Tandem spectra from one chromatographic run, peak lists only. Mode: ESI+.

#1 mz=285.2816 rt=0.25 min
95.0866 [7], 97.1019 [5], 183.8902 [6], 208.9622 [5],
240.2319 [100], 241.2389 [11]

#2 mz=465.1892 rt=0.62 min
166.0873 [4], 172.0080 [10], 188.1279 [14], 190.0184 [4],
202.0550 [7], 203.9986 [5], 205.0632 [13], 230.0475 [57],
231.0504 [9], 242.0472 [19], 258.0463 [4], 260.0580 [100],
261.0612 [15], 262.0640 [5], 262.1010 [6], 278.0684 [23],
317.1194 [6], 335.1261 [17], 336.1345 [5], 390.1215 [8]

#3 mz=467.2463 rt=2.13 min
213.1117 [32], 287.1293 [29], 449.1768 [100], 450.1813 [31]

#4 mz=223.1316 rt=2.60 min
93.0704 [12], 95.0496 [19], 95.0860 [14], 97.0652 [12],
99.0445 [42], 107.0859 [18], 109.0651 [21], 119.0858 [19],
121.1013 [18], 123.0806 [32], 125.0962 [15], 133.1012 [10],
137.0596 [11], 137.0961 [18], 145.1011 [12], 147.0805 [13],
149.0961 [20], 161.0960 [16], 161.1323 [11], 163.1116 [13],
165.0910 [15], 165.1273 [10], 167.1066 [16], 189.1273 [11],
205.1221 [13], 207.1017 [15], 207.1377 [38], 223.1305 [100]

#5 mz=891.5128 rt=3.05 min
81.0340 [1], 891.5127 [100]

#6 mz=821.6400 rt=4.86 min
268.2632 [100], 269.2665 [19], 371.3264 [10]

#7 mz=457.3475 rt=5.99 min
119.0872 [1], 412.2744 [1], 413.2757 [1], 457.3479 [100]

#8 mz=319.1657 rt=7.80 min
90.9781 [4], 149.0722 [3], 184.8887 [11], 216.8530 [3],
234.8599 [9], 244.8624 [2], 252.8764 [1], 254.8463 [3],
256.8477 [8], 272.8551 [7], 273.8632 [3], 274.8546 [35],
278.1429 [1], 319.1661 [100]

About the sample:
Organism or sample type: Homo sapiens
Mass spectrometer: Q Exactive
Preparation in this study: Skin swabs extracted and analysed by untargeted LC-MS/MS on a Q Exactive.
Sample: material: skin swab
Project: MS Person Group 2
Keywords: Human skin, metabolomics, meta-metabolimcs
